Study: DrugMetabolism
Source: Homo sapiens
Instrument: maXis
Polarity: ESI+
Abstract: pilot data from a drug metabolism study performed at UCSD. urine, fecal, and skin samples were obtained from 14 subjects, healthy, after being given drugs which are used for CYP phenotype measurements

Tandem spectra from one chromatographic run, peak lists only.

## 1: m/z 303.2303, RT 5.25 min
81.0699	3
97.0986	3
121.1004	3
137.1309	1
156.0887	3
173.0955	4
202.8758	1
212.2343	1
217.1536	3
249.1878	3
303.2323	100

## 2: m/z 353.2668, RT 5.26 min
99.0593	2
151.1364	3
212.2019	4
218.8683	3
237.1063	3
245.2139	2
254.2301	3
277.0935	3
284.2448	2
303.2700	3
305.2389	3
312.2761	2
313.2718	2
313.3022	1
315.2982	2
319.1911	3
329.1398	4
331.3048	19
349.3151	3
351.2108	3
351.2590	3
353.2635	100

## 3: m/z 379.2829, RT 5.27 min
124.1201	6
125.0188	4
190.0014	5
193.8048	3
209.1936	5
229.1949	6
292.2872	5
309.1895	4
315.8561	3
330.0929	5
335.1824	5
336.1635	4
337.1193	5
337.1656	3
337.2058	6
348.1798	4
356.1770	4
359.1802	3
361.2827	3
375.0206	3
376.3241	7
377.1411	3
377.1716	5
377.1969	4
377.2896	18
377.3262	67
379.2824	100

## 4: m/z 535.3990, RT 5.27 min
80.9421	6
101.0622	6
125.0944	9
149.1337	6
156.1089	6
163.1494	10
190.1686	7
199.0251	7
219.1286	5
226.0978	7
245.2309	5
246.2247	5
255.1601	13
277.2267	9
283.1921	8
284.1861	8
311.2205	10
339.2516	20
369.2800	6
371.2711	5
372.3177	6
375.3219	7
376.3204	6
385.3123	6
403.3614	7
405.3180	5
429.3703	6
465.3766	5
476.4103	5
485.3951	6
485.4333	6
503.4136	7
519.3980	9
533.2520	6
533.3799	68
535.4021	100

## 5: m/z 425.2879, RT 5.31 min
161.1340	3
197.1359	3
219.2133	2
221.0947	3
225.1826	4
239.2042	4
243.0141	2
249.2327	3
255.0890	3
269.1534	4
271.0576	2
281.2622	4
302.8036	2
306.8172	2
313.1790	3
315.2685	7
340.1976	3
369.3105	2
378.3437	2
381.3324	2
387.2465	4
387.3366	5
389.3324	2
393.3535	3
393.7012	4
406.3495	4
409.2593	3
409.3264	2
410.3349	2
422.3351	2
423.2011	3
423.2471	3
423.2894	3
423.3461	2
423.3866	2
425.2887	100

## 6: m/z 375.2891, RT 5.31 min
119.1474	7
123.1202	6
147.0830	9
172.9871	4
189.0041	8
190.0242	7
193.0718	6
203.0221	4
223.0370	7
225.0326	6
233.0599	4
243.2467	7
261.1878	7
262.9261	4
295.2834	6
313.3126	3
314.7964	6
336.1632	9
337.1682	24
351.8188	6
373.2845	9
375.2881	100

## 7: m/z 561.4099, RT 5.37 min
138.1374	3
195.0069	3
219.0392	3
227.1977	3
235.2126	4
241.8765	3
254.0846	4
255.2455	3
278.7361	4
279.2308	3
282.2774	4
283.1878	4
299.3016	4
309.3348	5
310.3113	3
315.0503	3
318.2417	3
337.2371	9
338.2372	7
339.2515	10
340.2375	3
352.1822	4
389.3009	4
391.3805	3
404.3079	4
430.7634	3
431.2484	3
434.3316	3
441.2016	3
447.3448	3
475.3128	3
490.1954	3
525.2487	4
559.1250	3
559.3966	20
561.4103	100

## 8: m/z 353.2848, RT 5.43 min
85.0471	20
85.0998	29
95.0142	21
95.0825	16
101.0401	42
107.0553	17
111.0047	17
111.1181	20
141.1071	19
155.1420	23
167.9865	21
170.9935	16
174.0135	24
192.9998	18
257.0977	14
295.0907	21
301.1610	13
313.1682	16
313.2639	10
319.2917	20
331.3099	100
332.3039	20
333.3192	24
336.3057	18
351.1489	28
351.2155	32

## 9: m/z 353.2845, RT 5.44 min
84.0858	12
89.0386	16
97.1000	12
129.0753	10
131.0893	7
139.1470	8
143.0927	9
145.1107	8
148.0888	9
165.1307	8
167.1782	8
167.9925	9
184.9779	6
194.1564	9
231.2157	10
235.0953	10
275.2382	11
313.1737	7
313.2914	40
317.1870	8
327.3499	8
331.1779	18
331.2171	9
331.3022	100
331.7653	9
332.3007	38
337.3066	8
349.2731	8
351.2561	6

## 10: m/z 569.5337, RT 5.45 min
80.9461	5
111.0797	4
123.1167	3
137.0975	6
184.8971	6
231.2076	5
237.2224	3
237.9890	4
257.0761	3
259.2035	3
283.2780	7
284.1584	4
309.3242	4
317.2532	3
323.9308	5
327.3361	4
331.3088	3
355.1370	5
374.3651	4
377.3570	4
393.8435	4
407.3119	4
421.2759	3
436.7351	3
513.4445	3
515.3040	4
531.4542	5
533.3087	3
551.5161	9
552.5359	4
566.3907	7
566.4375	5
566.5665	10
566.7082	4
567.3998	15
569.5328	100

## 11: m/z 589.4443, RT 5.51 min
83.0848	3
119.0835	3
135.1186	2
151.1507	3
158.1211	2
178.1275	2
182.1506	2
199.0415	2
271.2397	2
279.2318	8
283.0256	2
294.2306	3
299.1414	3
305.2478	2
321.2720	3
337.2290	4
338.2315	3
339.2541	6
340.2358	4
349.1573	2
401.3378	3
403.3138	2
457.3699	2
505.2830	7
539.4451	3
546.4736	2
555.4357	7
557.4591	4
573.4432	4
574.4571	4
575.4673	9
586.4124	9
587.1584	2
587.4387	9
587.5498	100
589.4431	60

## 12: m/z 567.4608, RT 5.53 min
122.1051	6
130.0817	6
139.1075	6
139.1494	7
143.0360	7
149.0973	6
152.0839	6
169.1189	8
235.2062	8
261.2668	8
277.2251	6
281.2926	13
282.2766	38
282.3137	7
283.1980	12
283.2812	18
284.1882	19
284.2987	13
299.3058	21
300.3084	13
310.3104	34
314.1819	6
327.3345	29
339.2493	39
340.2551	53
341.2512	7
430.2222	6
531.4355	8
533.4529	7
549.4566	7
551.4425	8
564.3840	16
564.4327	100
565.3725	24
565.4403	54
565.5660	68

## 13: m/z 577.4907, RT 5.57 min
114.0711	6
121.0990	12
122.0999	9
147.1137	9
165.1276	22
166.1310	6
183.1388	10
209.1966	7
229.1427	6
237.2377	6
267.2455	7
279.2333	11
280.2327	8
289.2133	7
300.1947	6
384.3469	7
389.2993	7
389.3434	12
401.3645	9
405.2949	7
421.3556	6
461.3671	7
463.3802	14
539.4550	8
541.3961	7
542.4754	6
557.4500	16
558.4577	22
559.4710	13
560.4766	7
561.4728	10
562.4918	8
563.4919	6
575.3691	7
575.4674	26
577.4830	100

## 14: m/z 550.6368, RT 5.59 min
79.0533	5
97.9284	5
123.0384	6
127.0764	5
163.0887	5
189.1599	6
233.1490	8
233.1966	5
237.1146	5
239.1664	5
241.1824	5
279.2362	17
289.2194	5
291.2026	5
291.2310	5
345.8217	5
357.3063	5
373.3029	4
373.3577	6
375.1898	6
376.3301	5
395.3398	6
427.2900	5
431.3120	6
464.1338	5
493.1513	6
493.5427	5
497.4268	8
507.3007	5
515.3057	7
515.3644	5
530.4221	6
531.4591	9
547.4287	6
548.6331	4
550.6292	100

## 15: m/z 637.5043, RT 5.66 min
101.0498	5
133.9772	5
151.1097	6
165.0935	7
171.0645	5
256.3009	5
277.2063	5
305.0266	6
314.9967	6
340.1677	10
353.2350	10
359.2174	5
387.1147	5
407.3247	6
456.6898	4
465.3525	6
471.3465	8
471.9742	5
473.3844	4
497.3176	6
506.2463	5
533.9196	5
546.2383	8
598.3677	5
600.3206	5
603.4898	4
603.9542	6
617.2966	4
623.3544	5
634.4662	12
635.2959	5
635.3465	5
635.4413	14
635.4842	8
635.5151	7
637.5038	100

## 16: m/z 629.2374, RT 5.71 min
90.9735	12
139.0074	11
173.0099	11
207.0316	11
223.0671	28
224.0670	11
243.2153	10
282.0700	12
297.0747	10
298.1031	13
299.0746	13
331.1059	100
343.1087	32
355.0676	15
360.0439	20
364.1937	11
371.1018	16
372.1039	21
392.1992	12
393.1964	18
395.1547	17
411.1747	10
429.0767	10
445.1335	11
487.1517	10
591.2750	15
591.3888	10
595.4275	17
610.1274	13
613.9724	10
625.4179	19
625.5966	11
627.2106	11
627.3371	11
627.4232	13
629.2357	62

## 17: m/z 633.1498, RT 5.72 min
81.0674	3
125.0969	3
149.0424	3
152.8695	2
199.0275	3
226.0390	3
228.0564	3
259.2191	3
260.1346	3
287.0094	3
299.0700	2
301.0585	4
331.1035	3
332.1090	4
336.1489	2
342.2883	2
355.0681	4
357.0705	5
358.2073	3
359.0521	4
360.0273	2
371.0987	4
372.1004	2
373.0966	7
376.0803	3
411.0821	2
432.1062	3
458.3715	3
491.2029	3
573.3829	3
596.4236	2
615.4445	3
625.2968	3
631.4095	5
631.4871	6
633.1501	100

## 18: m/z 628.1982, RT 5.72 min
80.9440	10
197.0774	8
209.0432	10
223.0654	85
225.0500	27
248.0494	8
267.0063	12
268.0049	11
281.0506	35
285.0114	24
286.0058	16
297.0800	12
298.0834	10
299.0645	9
301.0587	9
324.9526	8
331.1064	37
332.1215	12
341.0210	8
343.1089	13
344.0928	8
355.0698	45
356.0726	53
357.0679	14
358.0649	8
360.0218	22
365.1736	12
371.1005	100
372.1021	29
373.1036	26
429.0864	22
431.0828	14
445.1179	15
447.1149	20
593.4041	13
624.6396	10

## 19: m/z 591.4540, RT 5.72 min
139.1062	11
151.1102	10
171.1032	9
172.1240	9
183.1195	10
185.1140	10
187.1497	8
214.8403	9
223.1661	12
279.2342	33
299.1357	10
311.2215	15
339.2570	28
365.1286	10
373.3474	17
375.3691	14
391.3617	12
403.3564	23
404.3623	13
405.3871	11
417.3282	10
419.3484	11
421.3820	12
435.3540	12
447.3605	8
557.4542	17
558.4699	10
559.4703	55
560.4594	9
575.4727	39
576.4760	18
577.4822	29
588.5519	30
589.4479	39
589.5541	8
591.4598	100

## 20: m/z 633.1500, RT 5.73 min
115.0764	2
223.0656	3
225.0669	3
226.0635	2
286.0157	2
309.8038	2
332.1086	4
335.1451	2
337.1757	2
343.0187	4
355.0001	2
355.0360	2
355.0861	4
357.0743	2
359.1703	2
372.1165	3
373.1022	10
374.1037	5
377.0823	2
445.1264	3
447.1323	2
457.3954	2
495.3513	2
497.7707	2
523.1860	2
531.2257	2
579.3849	2
583.2646	3
588.9999	2
592.3594	4
597.3556	3
630.2100	2
630.4854	3
631.3887	3
631.4846	3
633.1503	100

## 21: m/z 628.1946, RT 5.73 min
149.0424	16
150.0495	9
207.0362	18
223.0654	69
224.0601	19
225.0211	9
225.0560	14
245.0871	8
271.0973	8
281.0494	21
284.8255	11
285.0110	27
297.0806	28
298.0827	15
299.0604	15
300.0623	11
303.0211	10
321.2371	9
331.1035	96
336.6869	12
341.0070	14
343.1078	39
344.1102	12
355.0701	100
356.0665	52
357.0706	32
360.0291	10
371.0989	84
372.1005	30
373.0990	25
393.1992	16
430.0841	12
445.1196	24
446.1265	15
625.4099	10
625.4702	14

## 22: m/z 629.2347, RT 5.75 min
139.0767	5
223.0644	18
224.0759	6
255.2295	4
281.0499	8
285.0078	7
297.0870	10
298.0811	5
299.0652	4
331.1052	100
332.0792	4
332.1106	12
334.2903	4
341.0202	5
343.1109	37
344.1088	13
353.1032	4
355.0679	19
356.0656	8
358.0633	4
359.0313	6
371.1090	20
372.1114	6
373.0886	4
373.1159	5
393.2018	4
397.2048	5
487.2247	3
490.0528	4
508.1996	5
605.3821	4
615.4668	8
626.0437	4
626.9130	5
627.4070	6
629.2378	72

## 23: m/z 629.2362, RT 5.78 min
83.0861	3
116.0697	4
123.0407	3
168.9889	3
223.1341	3
285.0988	2
288.0070	3
297.1232	2
299.1344	9
313.0873	3
331.0640	2
331.1046	100
332.1125	18
343.1049	52
344.1043	4
345.1305	3
350.1166	3
355.0670	3
371.0984	3
391.1394	2
415.2683	2
429.3139	4
441.2082	2
538.2751	2
545.1252	2
557.4612	4
572.4442	2
583.2587	2
584.1586	2
589.4543	3
594.4719	3
602.2828	3
627.3210	3
629.2333	47

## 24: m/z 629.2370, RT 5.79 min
188.9980	2
189.1578	2
223.0645	4
255.2322	3
270.8124	3
295.3119	3
297.0746	2
309.1269	2
313.0916	4
318.1310	2
331.1027	100
331.2743	3
332.1101	12
332.6584	2
333.1036	2
343.0561	4
343.1052	33
371.0928	3
593.3723	3
619.3979	2
626.2885	3
626.3943	5
629.2361	38

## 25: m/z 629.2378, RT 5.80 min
92.0619	6
121.0100	4
138.0929	5
207.0305	7
251.1343	5
282.0551	4
285.0139	4
299.1181	4
299.1416	5
300.1489	3
309.2701	3
320.2043	3
323.2320	4
331.1043	100
331.2054	4
332.1018	17
333.1095	4
343.1039	45
345.1140	8
345.2406	4
346.2727	4
355.0729	8
361.1052	3
371.1044	5
383.2945	4
391.2001	6
392.2099	3
403.3355	3
625.4042	3
626.4208	5
627.4423	4
629.2363	91

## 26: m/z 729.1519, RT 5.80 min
280.2397	11
343.2205	10
458.3017	12
524.8497	10
526.4128	12
530.0715	10
531.0745	12
560.1196	16
563.1345	10
567.1081	13
578.0999	10
591.0985	24
591.1417	19
591.4035	10
613.2231	17
620.1109	11
630.6433	13
636.2535	18
640.8216	13
645.1154	23
654.1751	16
659.5001	13
663.1251	47
667.1580	13
683.4218	11
685.4348	25
686.4259	13
687.4146	10
692.1460	21
693.1462	100
694.1252	33
695.1478	11
709.5464	16
711.1324	61
712.1504	17
727.4852	10

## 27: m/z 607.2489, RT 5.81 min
80.9495	12
243.2061	8
277.1289	8
279.2285	8
295.2144	9
296.1344	8
297.2562	12
309.1204	100
310.1318	32
311.8900	8
321.0879	9
321.1170	13
321.1451	10
327.3447	11
327.8327	13
347.1086	9
357.1735	12
381.1544	8
411.3304	14
439.2306	8
445.9534	7
467.0740	8
487.2156	8
488.2336	9
509.3110	10
515.4493	7
525.2836	7
526.4396	7
543.4567	12
560.1738	7
570.3608	8
588.0893	12
603.4719	13
604.3231	13
605.3916	10
605.4907	11

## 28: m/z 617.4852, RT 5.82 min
179.1819	9
186.9639	10
206.9774	13
207.9266	7
229.9234	8
247.9364	11
248.9826	10
267.9412	15
269.9414	23
274.9257	10
287.9486	9
288.9315	7
289.9351	14
292.1022	7
299.2572	9
301.1091	8
315.1367	8
329.9604	12
333.9476	9
335.2259	19
337.2335	100
338.2004	7
338.2503	8
339.2504	79
340.2570	31
371.9808	9
379.8749	8
393.9704	16
413.9802	27
415.9720	7
478.0011	17
540.0067	58
540.9991	9
558.0151	25
614.4462	11
615.4657	74

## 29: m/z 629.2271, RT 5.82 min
117.0368	3
146.9148	5
181.0509	4
219.1297	5
223.0647	4
241.0928	4
243.2153	4
265.0189	4
265.1441	4
295.2209	5
302.3021	5
309.1066	5
331.1030	100
332.1046	16
333.1322	4
343.1068	12
344.1167	5
353.2675	4
355.1861	4
356.9518	3
390.0550	4
453.2234	4
475.2672	3
515.7960	3
539.4735	3
567.2244	4
589.1088	5
595.4321	6
598.3870	4
610.5037	4
611.3268	4
626.6248	8
627.3630	5
627.5034	6
627.5704	4
629.2361	43

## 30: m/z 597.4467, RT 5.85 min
111.1196	20
139.1119	16
171.1072	14
185.1183	25
185.1590	12
187.1478	17
189.1052	14
211.1322	13
233.1123	11
261.2252	15
268.2375	12
277.2654	12
279.2326	43
281.2454	18
293.2468	14
299.2584	33
305.2838	11
389.3780	14
399.3376	16
405.3745	36
406.3799	17
407.2932	13
407.3551	17
419.3540	25
435.3504	24
436.3606	15
523.4787	12
559.4697	22
560.4924	12
561.4923	20
562.4944	12
577.4721	24
578.4899	13
579.4874	13
595.5030	17
597.4476	100

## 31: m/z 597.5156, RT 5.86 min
111.1127	21
133.1022	22
141.1319	32
173.1128	19
177.1620	20
180.1875	20
189.1135	24
195.1678	22
203.1262	37
221.1864	19
245.2274	26
245.8837	19
261.2241	20
263.2397	45
265.2635	21
279.2308	53
281.2481	52
282.2458	23
299.2624	54
351.2498	23
391.3677	30
392.3520	26
401.3360	20
404.3624	25
405.3761	53
419.3394	26
435.3448	23
559.4794	54
561.4852	83
562.4861	38
563.3719	23
577.4843	100
578.4909	77
579.4949	75
581.5184	30
595.4276	23

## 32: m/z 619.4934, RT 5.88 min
186.9655	3
212.9193	3
228.9122	3
229.9231	3
247.9334	3
248.9173	4
248.9769	3
271.9308	3
274.9381	4
285.9540	4
289.9426	5
309.9482	5
329.9568	3
331.9565	4
333.9540	3
337.2362	16
339.2516	9
340.2508	4
349.9632	3
351.9562	5
352.9477	3
391.9773	4
393.9748	9
411.9821	3
413.9754	5
415.9712	7
455.9853	5
475.9932	6
477.9855	9
540.0074	48
541.0123	3
558.0182	13
616.4635	3
617.4181	6
617.4768	100
619.4871	70

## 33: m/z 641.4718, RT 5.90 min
80.9458	6
151.1026	9
224.9310	6
238.8478	6
246.1837	7
247.1619	10
332.9762	6
340.3674	7
341.3032	6
342.1342	8
351.0166	8
359.2085	14
361.2347	71
362.2371	10
363.2373	15
369.8101	8
397.1878	5
413.2397	5
413.2708	14
421.9504	10
443.3588	10
468.3922	6
495.3125	7
527.1306	8
533.2097	6
561.3476	5
597.3448	5
597.4005	16
614.2060	6
619.2167	6
627.7660	12
639.2787	8
639.4462	30
639.5717	8
639.6096	7
641.4702	100

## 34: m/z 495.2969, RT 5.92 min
128.9538	6
130.0668	5
151.0703	8
158.1537	11
158.9678	6
171.0131	8
184.0512	7
199.1714	5
200.8574	7
252.1231	5
267.8181	6
275.1331	8
279.7841	5
293.1459	7
300.8163	10
311.1474	6
319.8057	7
322.2788	5
344.0426	6
360.3333	15
361.6544	8
361.7855	7
369.2145	5
377.3442	6
397.8027	6
409.7985	6
410.2590	5
449.4362	8
459.4342	5
472.5500	5
477.4448	6
489.8005	6
493.2349	10
493.3199	9
493.3668	5
495.3003	100

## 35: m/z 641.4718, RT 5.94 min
82.9408	3
135.1126	4
165.0645	6
184.8860	5
190.9059	4
211.1592	3
223.0904	5
239.0362	10
267.1021	4
267.8609	3
268.1313	3
272.8617	5
292.7417	4
299.8700	4
303.8865	5
307.2241	3
318.9079	4
340.2105	4
345.9829	3
359.2168	6
361.2313	73
362.2282	6
363.2428	3
445.3784	4
569.5406	5
578.4728	5
592.5970	4
596.3455	5
607.3976	5
636.7737	4
637.4645	3
637.9974	3
638.3668	5
638.4543	4
639.4619	29
641.4728	100

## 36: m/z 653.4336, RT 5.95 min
136.0498	8
147.0753	6
163.1499	6
165.1632	6
184.9859	6
199.1823	6
245.0896	7
263.0401	6
279.2356	8
287.0039	6
297.2511	9
307.1573	6
330.3010	7
334.1736	6
345.7666	6
358.7728	6
360.8937	7
371.1776	6
373.1734	16
375.1838	32
389.1776	17
391.1324	8
391.2001	100
392.1960	22
393.2002	42
394.2066	11
414.2113	6
515.6605	6
581.4928	6
617.5306	7
619.4230	6
620.1119	8
650.5037	8
651.3583	6
651.4395	14
653.4338	54

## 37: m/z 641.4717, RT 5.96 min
225.0548	6
244.9414	6
268.1194	5
283.2668	5
284.1891	6
284.8219	6
293.1241	5
313.0471	7
319.9771	5
326.2183	5
341.1939	4
342.2780	6
343.2202	9
359.2246	14
361.2345	61
362.2311	9
378.1460	5
384.7348	5
391.3060	5
440.7227	5
497.7170	5
503.3986	5
508.1200	5
508.3362	6
559.5029	5
576.3358	9
606.3577	7
607.4333	6
621.4406	5
624.4456	6
627.4193	7
638.4420	11
638.6147	6
639.4540	9
639.5967	6
641.4743	100

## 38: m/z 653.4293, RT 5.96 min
158.9726	9
158.9962	6
175.9600	6
203.0390	7
233.0445	10
257.0634	5
273.0578	5
281.2621	7
294.6917	10
316.8495	7
325.1667	6
326.1657	6
327.2359	5
361.0243	5
366.0822	5
369.2219	7
371.1671	7
372.1726	8
373.1924	38
374.2031	6
375.1685	7
391.1997	100
392.2025	9
393.1422	11
393.1945	24
394.1865	7
421.8422	9
427.2307	8
476.1933	6
539.2521	7
542.9213	6
603.4436	9
615.4106	8
621.4444	7
651.1516	6
653.4317	43

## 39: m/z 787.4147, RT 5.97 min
129.1154	9
184.0750	9
199.0050	9
210.0940	6
226.9556	6
284.8042	6
337.2339	8
339.2508	25
340.2641	6
343.2131	6
352.1769	4
359.1233	5
432.0663	5
437.1923	4
454.7404	4
472.0802	5
574.8566	4
617.4813	17
618.4731	22
619.4902	87
619.6135	5
620.4908	100
621.5002	14
622.4977	6
628.5857	6
641.4543	6
662.4233	5
677.4272	5
694.3835	4
697.3782	5
709.3896	6
710.3667	4
719.3849	6
739.2759	6
739.8944	4
784.2113	5

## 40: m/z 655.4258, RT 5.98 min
123.1139	8
173.0012	9
177.1243	10
184.8897	9
190.9001	7
200.0418	8
215.0594	8
216.9214	7
217.0480	8
226.9540	8
229.0373	8
230.0430	8
232.0559	10
241.0553	12
300.1326	9
303.0918	12
321.9239	7
337.1546	10
373.1956	13
374.1881	13
375.1838	19
378.1102	8
389.2173	9
391.1996	100
392.2081	14
393.1921	31
396.2139	8
400.7080	13
411.2960	12
475.1574	8
480.2577	8
567.3963	9
603.3561	9
621.3127	10
653.4314	14
655.4241	14
